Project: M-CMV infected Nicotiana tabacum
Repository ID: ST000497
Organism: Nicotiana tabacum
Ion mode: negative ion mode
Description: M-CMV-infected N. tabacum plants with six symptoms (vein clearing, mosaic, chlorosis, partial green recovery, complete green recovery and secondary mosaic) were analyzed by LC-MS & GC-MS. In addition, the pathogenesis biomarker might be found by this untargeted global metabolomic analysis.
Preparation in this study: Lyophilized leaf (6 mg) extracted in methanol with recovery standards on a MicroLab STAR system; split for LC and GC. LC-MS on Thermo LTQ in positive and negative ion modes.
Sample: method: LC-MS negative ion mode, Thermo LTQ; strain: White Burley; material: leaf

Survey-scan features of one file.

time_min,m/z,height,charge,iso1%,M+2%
0.22,222.9,1.9e3,-,-,-
0.24,96.1,1.4e3,-,-,-
0.25,222.2,1.3e3,-,-,-
0.33,228.3,1.1e3,-,-,-
0.38,178.3,1.4e3,-,-,-
0.40,222.2,8.9e2,-,-,-
0.46,111.2,1.5e3,-,-,-
0.55,382.7,1.8e3,1,16,-
0.55,405.0,1.1e3,-,-,-
0.56,96.2,2.2e3,-,-,-
0.56,427.1,2.0e3,1,23,-
0.56,174.1,8.2e2,-,-,-
0.57,638.3,1.0e3,1,24,-
0.58,318.7,1.5e3,-,-,-
0.60,295.0,4.0e3,-,-,-
0.60,261.1,1.6e3,-,-,-
0.62,399.9,5.9e3,-,-,-
0.62,425.0,5.8e3,-,-,-
0.62,352.9,5.5e3,-,-,-
0.62,652.7,5.5e3,-,-,-
0.62,186.0,5.1e3,-,-,-
0.62,244.0,5.0e3,-,-,-
0.62,427.1,4.9e3,-,-,-
0.62,188.1,3.8e3,-,-,-
0.62,643.0,6.2e3,-,-,-
0.62,250.9,6.2e3,-,-,-
0.62,602.7,6.1e3,1,58,-
0.62,204.0,6.0e3,-,-,-
0.62,341.0,6.0e3,-,-,-
0.62,434.8,5.9e3,-,-,-
0.62,545.6,5.8e3,-,-,-
0.62,535.5,5.8e3,-,-,-
0.62,346.0,5.6e3,-,-,-
0.62,543.9,5.5e3,-,-,-
0.62,345.0,5.4e3,-,-,-
0.62,637.3,5.4e3,-,-,-
0.62,651.8,5.2e3,-,-,-
0.62,505.9,5.2e3,-,-,-
0.62,264.1,5.1e3,-,-,-
0.62,445.0,5.0e3,-,-,-
0.62,189.0,5.0e3,-,-,-
0.62,389.1,4.9e3,-,-,-
0.62,483.0,4.7e3,-,-,-
0.62,670.6,4.7e3,-,-,-
0.62,537.2,4.7e3,-,-,-
0.62,199.0,4.5e3,-,-,-
0.62,479.9,4.3e3,-,-,-
0.62,564.9,4.1e3,-,-,-
0.62,950.0,4.1e3,-,-,-
0.62,693.4,3.9e3,-,-,-
0.62,505.1,3.8e3,-,-,-
0.62,808.8,3.7e3,-,-,-
0.62,837.9,3.4e3,-,-,-
0.62,139.0,3.2e3,-,-,-
0.63,276.9,6.2e3,-,-,-
0.63,477.0,6.0e3,-,-,-
0.63,771.5,5.8e3,1,78,-
0.63,530.4,5.7e3,-,-,-
0.63,541.9,5.7e3,-,-,-
0.63,203.0,5.6e3,-,-,-
0.63,620.8,5.6e3,-,-,-
0.63,323.1,5.6e3,-,-,-
0.63,701.9,5.6e3,-,-,-
0.63,169.0,5.5e3,-,-,-
0.63,241.0,5.4e3,-,-,-
0.63,518.8,5.4e3,-,-,-
0.63,559.9,5.4e3,-,-,-
0.63,407.0,5.4e3,-,-,-
0.63,500.7,5.3e3,-,-,-
0.63,220.0,5.3e3,-,-,-
0.63,561.7,5.3e3,-,-,-
0.63,482.0,5.3e3,-,-,-
0.63,540.8,5.3e3,-,-,-
0.63,600.8,5.2e3,-,-,-
0.63,580.9,5.2e3,-,-,-
0.63,420.8,5.2e3,-,-,-
0.63,739.8,5.1e3,-,-,-
0.63,605.9,5.0e3,-,-,-
0.63,700.8,5.0e3,-,-,-
0.63,660.6,5.0e3,-,-,-
0.63,570.8,5.0e3,-,-,-
0.63,318.9,4.9e3,-,-,-
0.63,577.9,4.9e3,-,-,-
0.63,205.1,4.7e3,-,-,-
0.63,472.9,4.7e3,-,-,-
0.63,416.9,4.7e3,-,-,-
0.63,736.7,4.6e3,-,-,-
0.63,537.8,4.6e3,-,-,-
0.63,795.8,4.5e3,-,-,-
0.63,650.9,4.5e3,-,-,-
0.63,490.8,4.4e3,-,-,-
0.63,478.0,4.4e3,-,-,-
0.63,566.0,4.2e3,-,-,-
0.63,390.9,4.2e3,-,-,-
0.63,376.9,4.1e3,-,-,-
0.63,714.8,4.1e3,-,-,-
0.63,617.9,4.0e3,-,-,-
0.63,943.9,3.8e3,-,-,-
0.63,884.0,3.2e3,-,-,-
0.63,648.0,3.0e3,-,-,-
0.63,256.1,2.8e3,-,-,-
0.63,782.9,2.4e3,-,-,-
0.64,484.9,6.1e3,-,-,-
0.64,618.8,6.0e3,1,54,-
0.64,783.8,6.0e3,-,-,-
0.64,676.6,6.0e3,-,-,-
0.64,252.2,5.9e3,-,-,-
0.64,678.7,5.9e3,-,-,-
0.64,510.3,5.8e3,-,-,-
0.64,654.9,5.7e3,-,-,-
0.64,569.7,5.7e3,-,-,-
0.64,506.9,5.7e3,-,-,-
0.64,385.0,5.7e3,-,-,-
0.64,784.7,5.7e3,-,-,-
0.64,756.6,5.6e3,-,-,-
0.64,643.9,5.5e3,-,-,-
0.64,616.8,5.4e3,-,-,-
0.64,256.9,5.4e3,-,-,-
0.64,694.6,5.4e3,-,-,-
0.64,757.7,5.3e3,-,-,-
0.64,321.0,5.3e3,-,-,-
0.64,432.8,5.3e3,-,-,-
0.64,582.5,5.2e3,-,-,-
0.64,592.9,5.2e3,-,-,-
0.64,206.1,5.2e3,-,-,-
0.64,568.7,5.1e3,-,-,-
0.64,653.8,5.1e3,-,-,-
0.64,631.0,5.1e3,-,-,-
0.64,637.8,5.1e3,-,-,-
0.64,598.8,5.0e3,-,-,-
0.64,762.7,5.0e3,-,-,-
0.64,712.7,5.0e3,-,-,-
0.64,634.9,5.0e3,-,-,-
0.64,774.9,5.0e3,-,-,-
0.64,526.8,4.9e3,-,-,-
0.64,800.9,4.9e3,1,82,-
0.64,729.9,4.7e3,-,-,-
0.64,749.9,4.7e3,-,-,-
0.64,758.7,4.7e3,-,-,-
0.64,713.7,4.7e3,-,-,-
0.64,459.9,4.7e3,-,-,-
0.64,690.6,4.6e3,-,-,-
0.64,685.2,4.5e3,-,-,-
0.64,658.9,4.5e3,-,-,-
0.64,626.0,4.4e3,-,-,-
0.64,657.8,4.3e3,-,-,-
0.64,645.6,4.3e3,-,-,-
0.64,870.6,4.2e3,-,-,-
0.64,715.7,4.2e3,-,-,-
0.64,789.4,4.1e3,-,-,-
0.64,428.8,4.0e3,-,-,-
0.64,615.8,4.0e3,-,-,-
0.64,632.8,3.9e3,-,-,-
0.64,580.1,3.8e3,-,-,-
0.64,710.8,3.6e3,-,-,-
0.64,296.9,3.5e3,-,-,-
0.64,794.7,3.5e3,-,-,-
0.64,810.5,3.4e3,-,-,-
0.64,200.0,3.3e3,-,-,-
0.64,855.2,3.2e3,-,-,-
0.64,551.8,3.1e3,-,-,-
0.64,725.6,6.2e3,-,-,-
0.64,711.7,6.1e3,-,-,-
0.64,724.6,6.0e3,-,-,-
0.64,747.8,5.6e3,1,52,-
0.64,662.8,5.6e3,-,-,-
0.64,745.6,5.4e3,-,-,-
0.64,628.8,5.3e3,-,-,-
0.64,688.7,5.2e3,-,-,-
0.64,460.8,5.2e3,-,-,-
0.64,312.9,5.2e3,-,-,-
0.64,595.7,5.2e3,-,-,-
0.64,649.7,5.1e3,-,-,-
0.64,374.8,5.1e3,-,-,-
0.64,593.9,4.9e3,-,-,-
0.64,760.6,4.9e3,-,-,-
0.64,847.7,4.8e3,-,-,-
0.64,775.6,4.8e3,-,-,-
0.64,689.7,4.8e3,-,-,-
0.64,574.8,4.7e3,-,-,-
0.64,763.0,4.7e3,-,-,-
0.64,859.4,4.6e3,-,-,-
0.64,673.8,4.5e3,-,-,-
0.64,704.0,4.5e3,-,-,-
0.64,684.6,4.4e3,-,-,-
0.64,449.8,4.4e3,-,-,-
0.64,824.1,4.4e3,-,-,-
0.64,802.8,4.3e3,-,-,-
0.64,812.7,4.2e3,-,-,-
0.64,723.6,4.1e3,-,-,-
0.64,833.7,4.1e3,-,-,-
0.64,793.8,4.0e3,-,-,-
0.64,607.7,3.9e3,-,-,-
0.64,806.1,3.7e3,-,-,-
0.64,814.9,3.7e3,-,-,-
0.64,807.9,3.7e3,-,-,-
0.64,447.9,3.7e3,-,-,-
0.64,523.7,3.7e3,-,-,-
0.64,635.7,3.6e3,-,-,-
0.64,900.3,3.6e3,-,-,-
